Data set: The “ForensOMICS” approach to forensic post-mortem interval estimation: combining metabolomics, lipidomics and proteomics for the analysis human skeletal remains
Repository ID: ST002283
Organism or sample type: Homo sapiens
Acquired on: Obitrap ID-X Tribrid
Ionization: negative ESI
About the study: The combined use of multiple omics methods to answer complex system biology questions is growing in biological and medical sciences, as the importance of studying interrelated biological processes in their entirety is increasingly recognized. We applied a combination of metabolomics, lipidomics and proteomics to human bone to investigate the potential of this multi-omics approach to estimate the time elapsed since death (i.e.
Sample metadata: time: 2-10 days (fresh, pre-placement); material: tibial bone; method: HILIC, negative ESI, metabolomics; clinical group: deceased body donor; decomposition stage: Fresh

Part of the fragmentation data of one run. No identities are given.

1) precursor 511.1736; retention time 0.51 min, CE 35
102.956  95
112.985  39
139.030  27
142.940  28
159.179  29
174.938  30
228.015  25
238.930  39
251.008  27
333.072  99
374.847  33
382.385  30
465.168  100

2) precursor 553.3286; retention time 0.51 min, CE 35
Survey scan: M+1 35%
100.933  65
108.970  46
115.920  49
158.975  100
195.878  43

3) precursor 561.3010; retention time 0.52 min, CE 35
85.991  97
104.888  98
126.995  90
249.133  92
385.918  87
386.794  100

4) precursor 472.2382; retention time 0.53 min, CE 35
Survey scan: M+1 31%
72.442  9
80.694  9
91.497  8
96.221  8
104.176  8
104.209  8
119.356  10
170.363  8
173.407  100
199.641  10
320.469  8
390.530  10
415.133  8

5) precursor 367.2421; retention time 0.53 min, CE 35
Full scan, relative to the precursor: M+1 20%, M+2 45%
102.055  16
105.034  20
199.044  26
224.076  28
264.036  16
285.087  14
296.098  34
316.305  15
324.091  100
326.177  14
334.681  18

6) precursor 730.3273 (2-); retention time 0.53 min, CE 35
137.283  13
158.975  35
173.401  100
173.411  90
175.017  14
184.460  13
187.781  13
302.700  17
445.391  19
462.282  16
552.333  19
684.432  37
908.547  16
1315.763  19

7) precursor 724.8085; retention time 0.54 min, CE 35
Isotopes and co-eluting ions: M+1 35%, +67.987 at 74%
141.843  43
153.905  48
186.143  42
240.264  47
248.900  74
276.131  52
316.888  81
346.377  49
384.875  65
452.862  100

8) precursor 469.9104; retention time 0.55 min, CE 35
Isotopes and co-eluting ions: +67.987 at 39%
108.950  100
170.026  96
195.897  97
292.138  98

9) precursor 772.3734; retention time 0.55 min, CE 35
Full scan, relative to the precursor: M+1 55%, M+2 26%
95.004  18
100.933  59
104.959  29
115.920  48
124.128  25
158.974  100
159.957  23
190.048  27
192.822  26
268.827  30
651.046  29

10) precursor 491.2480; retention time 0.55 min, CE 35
100.933  100
112.900  7
115.920  54
133.824  7
158.975  69
313.380  7
350.981  8
436.472  7

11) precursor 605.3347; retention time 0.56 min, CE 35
76.013  23
79.945  19
100.933  100
115.920  55
158.974  55
186.953  25
193.156  20
198.188  21
307.234  24
382.364  20
488.508  22

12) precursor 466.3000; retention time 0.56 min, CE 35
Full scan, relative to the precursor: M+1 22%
104.919  94
118.019  92
189.210  87
285.953  100
335.033  88

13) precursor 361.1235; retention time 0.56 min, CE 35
61.988  100
73.059  6
232.797  7
314.779  7

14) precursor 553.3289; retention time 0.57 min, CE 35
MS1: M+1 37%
148.001  41
158.975  100
192.976  37
278.298  40
334.766  36
382.128  40
411.869  41

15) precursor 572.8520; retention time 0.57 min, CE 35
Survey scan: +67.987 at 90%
73.964  76
80.962  73
301.107  100
342.968  83
408.388  89
526.336  85

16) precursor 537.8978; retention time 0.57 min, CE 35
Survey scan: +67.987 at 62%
73.072  47
91.994  60
97.111  49
129.975  100
152.992  49
253.302  49
468.046  49
495.737  54

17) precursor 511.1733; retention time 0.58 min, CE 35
95.906  20
102.956  53
158.975  21
184.041  23
215.884  21
237.037  22
238.931  39
250.230  20
277.138  23
306.917  23
315.061  29
333.071  100
451.497  20
465.169  77

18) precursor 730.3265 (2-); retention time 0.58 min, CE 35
147.289  27
147.297  36
147.307  65
147.318  65
147.326  35
173.401  47
173.410  100
254.916  47
302.402  26
306.169  26
390.889  32
595.383  32
698.966  27
1336.682  28

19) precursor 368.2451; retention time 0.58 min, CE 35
93.974  13
121.966  12
122.989  14
137.183  14
151.824  13
199.044  26
224.076  44
228.999  13
239.918  13
266.014  17
296.097  58
314.203  15
324.091  100

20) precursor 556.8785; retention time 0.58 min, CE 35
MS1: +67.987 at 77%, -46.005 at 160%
83.085  78
143.061  100
177.031  85
227.147  93
284.153  84
284.929  92
301.346  84

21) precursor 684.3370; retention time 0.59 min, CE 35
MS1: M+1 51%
105.121  43
112.985  100
117.936  39
223.749  51
259.737  40
286.154  43
349.751  46
417.660  45
435.983  46
529.395  49
538.269  45
661.701  39

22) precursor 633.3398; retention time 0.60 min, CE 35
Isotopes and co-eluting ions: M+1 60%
275.172  82
377.295  99
452.382  96
484.452  100
617.198  89

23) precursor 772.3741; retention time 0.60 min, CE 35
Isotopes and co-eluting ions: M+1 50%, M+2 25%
100.933  67
104.931  29
115.920  44
158.975  100
177.970  32
190.162  35
194.954  31
203.960  34
224.862  33
233.091  33
233.104  31
313.276  36
471.226  34
616.745  34

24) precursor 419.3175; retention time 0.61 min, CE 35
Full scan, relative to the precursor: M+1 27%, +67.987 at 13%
89.024  100
97.049  25
148.956  40
204.135  25
216.943  34
224.252  25
304.942  26
337.109  28
357.280  37

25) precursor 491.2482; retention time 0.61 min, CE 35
92.905  8
100.933  100
115.920  47
158.975  91
167.833  7
424.788  9
445.251  7

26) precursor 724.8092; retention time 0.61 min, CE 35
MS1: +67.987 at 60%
127.163  53
207.026  52
231.833  58
248.899  100
316.887  98
424.137  57
450.191  54

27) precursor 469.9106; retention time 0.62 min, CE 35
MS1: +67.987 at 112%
79.040  37
84.031  34
129.975  100
132.928  32
141.170  36
152.874  39
154.847  31
183.133  31
204.871  38
227.847  33
299.227  35

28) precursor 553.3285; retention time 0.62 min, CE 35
100.933  89
121.147  33
158.974  100
175.048  36
313.941  36
523.789  40

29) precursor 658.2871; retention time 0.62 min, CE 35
100.933  9
115.920  8
158.975  13
191.245  8
252.086  8
282.859  7
293.198  7
302.056  8
375.236  14
480.295  100
484.941  7
532.753  7
537.416  8
612.391  67

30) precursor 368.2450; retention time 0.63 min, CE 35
65.062  23
105.031  23
144.969  20
167.179  22
199.044  25
224.076  64
257.291  21
283.026  32
296.097  84
324.091  100

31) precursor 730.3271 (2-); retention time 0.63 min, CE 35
158.975  23
173.405  100
253.096  8
326.783  8
381.991  8
462.286  11
552.334  23
587.676  8
594.383  9
684.432  28
846.610  10
910.758  9
1055.003  8
1416.831  10

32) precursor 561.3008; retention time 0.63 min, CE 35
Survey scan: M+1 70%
112.985  100
174.954  83
224.778  50
264.105  57
276.735  57
374.698  54
402.106  54
538.273  58

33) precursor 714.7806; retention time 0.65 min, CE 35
82.103  77
112.019  87
123.861  82
411.135  100
464.939  85
467.802  83
483.494  96
619.871  98

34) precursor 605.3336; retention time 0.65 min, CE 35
88.117  27
100.933  79
112.985  37
115.920  26
122.925  23
122.954  23
151.184  22
158.975  100
349.923  26
544.231  24

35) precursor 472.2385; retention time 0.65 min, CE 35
112.035  90
120.870  100
233.194  86
272.055  88

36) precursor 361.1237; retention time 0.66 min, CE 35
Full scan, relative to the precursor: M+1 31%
61.988  100
62.900  6
81.024  6
105.001  7
112.115  5

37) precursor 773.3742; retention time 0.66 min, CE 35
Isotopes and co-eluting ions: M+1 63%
100.933  100
104.993  57
104.997  53
108.950  59
110.118  42
117.039  45
134.075  55
137.849  53
158.083  53
181.060  61
368.967  84
491.994  83
528.894  74

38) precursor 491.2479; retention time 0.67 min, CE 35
100.933  100
112.985  11
115.920  63
152.977  10
158.975  93
223.912  10
285.206  11
444.734  9

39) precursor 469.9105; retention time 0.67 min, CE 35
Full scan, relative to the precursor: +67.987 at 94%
113.023  33
129.975  100
219.267  35
229.117  38

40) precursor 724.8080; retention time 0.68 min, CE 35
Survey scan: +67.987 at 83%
86.889  60
112.986  100
184.076  62
248.900  90
248.961  71
253.919  68
363.346  64
626.493  70

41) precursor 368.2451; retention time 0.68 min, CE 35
105.048  27
140.120  31
183.050  30
224.076  65
268.065  35
296.097  67
324.091  100

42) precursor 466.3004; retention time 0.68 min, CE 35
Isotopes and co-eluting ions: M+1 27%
92.023  90
105.035  100
112.985  93
196.104  81
201.094  81
300.099  86
380.338  82
418.914  90
464.229  99

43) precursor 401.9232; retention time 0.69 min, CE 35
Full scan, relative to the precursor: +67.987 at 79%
89.996  19
129.975  100
158.007  24
168.890  23
248.008  23
281.153  23
301.921  22

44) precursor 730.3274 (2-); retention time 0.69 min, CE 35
158.974  22
173.404  100
226.315  10
270.826  10
325.336  10
379.037  10
552.331  12
594.381  15
602.837  11
622.123  8
684.431  28
1119.599  10
1214.624  10
1317.708  10

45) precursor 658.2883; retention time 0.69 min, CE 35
100.933  12
111.915  7
115.920  13
158.975  15
352.048  9
375.238  27
405.228  9
410.499  7
462.284  17
480.295  100
579.155  8
612.392  52

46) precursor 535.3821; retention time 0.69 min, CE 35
89.024  95
100.933  71
148.918  83
158.975  100
195.074  82
235.951  74
268.891  73
440.107  78
495.601  78
498.189  82
526.257  75

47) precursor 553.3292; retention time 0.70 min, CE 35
78.926  58
79.017  49
100.933  100
115.920  52
158.975  96
228.038  59
285.701  55
443.122  58
466.452  51
502.345  53

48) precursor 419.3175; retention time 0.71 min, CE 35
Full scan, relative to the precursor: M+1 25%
89.024  100
148.956  57
237.859  23
357.282  48

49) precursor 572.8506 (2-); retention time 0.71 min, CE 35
147.293  31
147.301  30
147.311  79
147.321  46
147.330  34
173.402  100
173.411  60
232.921  32
457.618  29
526.338  29
701.378  31
824.388  26
941.655  29
1026.484  27

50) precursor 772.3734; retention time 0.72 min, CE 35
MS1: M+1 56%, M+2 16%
100.933  98
108.969  27
115.920  73
117.071  28
119.852  32
158.975  100
219.979  48
240.024  43
321.670  39
355.038  45
462.287  51
526.627  47
591.116  40
745.463  43

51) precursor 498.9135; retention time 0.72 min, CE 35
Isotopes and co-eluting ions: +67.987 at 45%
83.988  64
92.022  67
104.885  82
158.977  100
201.945  60
212.237  73
256.128  61
300.157  72
322.259  68
457.654  64

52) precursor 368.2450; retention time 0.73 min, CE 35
67.037  18
104.990  16
183.049  26
224.076  25
252.804  18
276.740  21
285.081  17
296.097  83
315.786  17
324.092  100

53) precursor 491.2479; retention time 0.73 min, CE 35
99.925  8
100.933  100
115.920  52
133.134  6
158.975  82
270.912  6
318.287  7
331.266  8
369.057  7

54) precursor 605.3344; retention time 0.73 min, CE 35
100.933  100
111.935  18
115.920  43
158.974  100
163.061  20
199.897  21
248.897  19

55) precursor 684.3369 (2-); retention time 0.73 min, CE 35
147.294  19
147.302  22
147.312  50
147.321  24
147.331  22
173.407  100
231.912  15
241.886  14
245.216  14
276.473  14
301.247  15
387.539  16
516.446  15
1193.735  16

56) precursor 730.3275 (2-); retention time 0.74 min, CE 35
158.974  26
173.402  100
173.412  26
196.237  12
265.261  12
279.815  12
395.376  11
462.283  16
552.334  21
594.382  19
684.428  25
852.269  11
910.532  11
1003.169  15

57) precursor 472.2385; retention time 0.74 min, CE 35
115.142  99
150.957  93
180.838  90
186.841  86
336.301  100

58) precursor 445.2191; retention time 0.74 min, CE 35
66.037  4
68.995  32
73.042  4
91.888  4
99.856  5
112.985  100
159.170  6
222.918  5
315.155  5

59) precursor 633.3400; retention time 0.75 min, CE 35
179.918  97
280.216  82
366.912  86
387.036  81
562.355  100
618.071  100

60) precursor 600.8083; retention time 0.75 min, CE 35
81.076  39
87.991  37
114.054  37
260.871  100
284.352  39
328.859  80
396.846  65
454.110  42

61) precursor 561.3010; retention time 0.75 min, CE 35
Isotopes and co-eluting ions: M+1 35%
74.003  74
74.053  79
87.023  83
105.042  84
112.985  100
114.879  73
176.997  99
202.007  96
288.936  87
342.835  91
405.496  80
420.234  76

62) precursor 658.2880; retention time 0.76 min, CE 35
100.933  12
158.975  19
159.169  7
338.921  6
375.238  23
480.295  100
570.602  8
612.392  69

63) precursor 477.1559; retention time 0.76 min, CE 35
71.952  18
95.106  18
100.975  18
303.000  15
477.156  100

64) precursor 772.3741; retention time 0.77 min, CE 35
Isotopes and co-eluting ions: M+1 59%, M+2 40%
100.933  74
108.940  35
115.920  53
158.974  100
171.040  42
173.956  48
199.884  52
289.225  53
290.738  52
301.009  51
451.259  51
669.974  56

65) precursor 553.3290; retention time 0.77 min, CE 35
100.933  83
104.892  54
109.921  50
158.975  100
162.915  45
220.990  48
250.186  46
353.697  49

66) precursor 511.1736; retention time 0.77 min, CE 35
102.956  81
112.985  25
221.855  21
234.922  26
238.930  36
306.918  37
315.060  49
323.809  26
333.072  100
403.138  22
465.168  42

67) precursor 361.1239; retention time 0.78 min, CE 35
61.988  100
77.967  6
159.830  7
206.758  6
243.017  6
277.332  8
307.125  7

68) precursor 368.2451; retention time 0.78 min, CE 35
72.062  16
156.998  23
178.934  17
199.044  22
224.076  50
234.757  15
268.065  30
283.086  21
296.097  61
324.091  100
327.709  21

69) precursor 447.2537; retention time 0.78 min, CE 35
105.036  9
112.985  28
146.960  23
174.955  100
242.942  38
269.033  9
401.163  9

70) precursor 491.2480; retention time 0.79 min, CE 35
71.972  8
82.029  8
94.038  9
99.925  8
100.933  96
115.920  72
158.974  100
321.803  8
445.352  13

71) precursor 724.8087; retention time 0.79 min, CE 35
173.408  100
222.868  8
316.946  8
384.872  9
384.931  10
414.610  8
458.523  9
520.846  11
588.834  17
680.335  8
692.306  9

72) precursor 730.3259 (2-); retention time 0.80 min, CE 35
158.975  27
173.402  100
173.412  28
236.624  12
279.823  13
374.254  14
381.171  14
462.283  20
532.910  14
552.333  22
594.383  14
684.432  32
1190.640  13
1395.193  15

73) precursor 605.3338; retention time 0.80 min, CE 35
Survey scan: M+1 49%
92.976  25
100.933  99
115.920  67
158.975  100
171.045  25
257.308  22
304.265  25
342.726  23
382.400  25
411.012  26
425.239  29
456.210  22
477.858  23
550.131  24

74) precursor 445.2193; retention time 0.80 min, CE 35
66.955  5
68.995  42
111.979  5
112.985  100
188.192  5
212.813  5
241.879  5
380.972  6
382.131  5
420.682  5

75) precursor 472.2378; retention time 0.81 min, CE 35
71.101  80
75.989  91
102.043  92
221.904  100
256.955  73
331.745  87
333.388  92

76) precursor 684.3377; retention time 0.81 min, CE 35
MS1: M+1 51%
112.985  100
141.822  35
363.745  38
629.757  40

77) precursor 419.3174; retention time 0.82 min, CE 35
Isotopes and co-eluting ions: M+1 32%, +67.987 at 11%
87.959  16
89.024  100
105.033  21
118.961  15
127.973  17
148.956  27
149.170  21
174.954  18
192.061  18
247.197  18
284.930  24
347.267  18
375.272  28

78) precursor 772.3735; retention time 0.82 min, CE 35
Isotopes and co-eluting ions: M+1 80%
100.933  42
104.930  27
104.987  34
115.920  64
122.055  32
158.974  100
163.097  42
182.997  42
212.778  40
257.991  46
442.027  51
517.578  45
550.959  48
638.416  43

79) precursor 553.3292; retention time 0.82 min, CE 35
99.077  51
100.933  100
108.913  59
130.845  66
141.890  55
144.855  53
176.001  54
266.797  55

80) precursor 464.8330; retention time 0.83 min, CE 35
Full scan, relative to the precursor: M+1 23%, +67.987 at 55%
71.971  17
192.928  21
260.872  100
328.859  55
364.411  21
395.906  20

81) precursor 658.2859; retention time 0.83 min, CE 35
100.933  16
181.206  9
293.951  7
333.150  8
363.252  8
375.238  21
403.255  8
404.366  7
462.285  17
480.295  100
612.391  68

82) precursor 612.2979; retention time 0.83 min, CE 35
112.985  100
136.837  86
190.801  85
200.195  67
218.979  70
414.078  82
493.663  75
529.250  98

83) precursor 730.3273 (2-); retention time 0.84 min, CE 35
158.975  32
173.401  100
173.411  69
192.493  17
371.832  19
458.210  17
458.650  19
552.335  33
684.429  39
778.028  18
982.165  19
1048.186  16
1112.899  16
1310.143  18

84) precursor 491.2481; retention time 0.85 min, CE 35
76.984  7
100.933  100
115.920  60
116.092  9
158.975  83
172.209  7
189.841  7
254.913  7
280.698  8
328.799  8
331.265  9
389.084  8

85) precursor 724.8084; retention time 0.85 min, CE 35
104.941  74
105.876  80
112.985  88
114.868  72
143.061  83
257.255  81
313.155  92
579.546  82
581.431  100

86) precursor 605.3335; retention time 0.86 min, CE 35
99.005  11
100.933  100
105.022  12
112.985  21
115.920  51
140.156  12
158.974  73
273.192  14
335.095  13
355.227  15
511.914  13
514.188  13
574.038  13

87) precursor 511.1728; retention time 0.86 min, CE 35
98.088  36
102.956  83
142.135  30
188.203  31
260.882  35
315.061  52
333.071  100
422.328  32
437.100  42
465.168  68

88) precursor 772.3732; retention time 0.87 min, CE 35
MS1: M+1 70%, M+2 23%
104.947  98
104.952  53
115.920  70
121.877  60
130.864  68
137.097  67
160.140  71
162.931  80
176.134  69
213.849  77
415.473  92
454.552  89
602.488  96
695.345  100

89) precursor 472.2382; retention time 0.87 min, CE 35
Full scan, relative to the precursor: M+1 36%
67.892  17
80.124  20
87.619  20
96.278  19
122.339  27
171.048  18
173.400  35
173.409  100
184.260  19
235.490  19
262.647  20
398.854  22

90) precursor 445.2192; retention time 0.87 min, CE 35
68.995  33
112.985  100
144.955  5
151.121  5
170.892  5
194.885  6

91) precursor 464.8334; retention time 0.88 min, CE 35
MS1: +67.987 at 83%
91.050  19
95.110  14
107.951  13
225.235  15
260.872  100
261.109  14
328.859  44
340.826  14
396.849  23
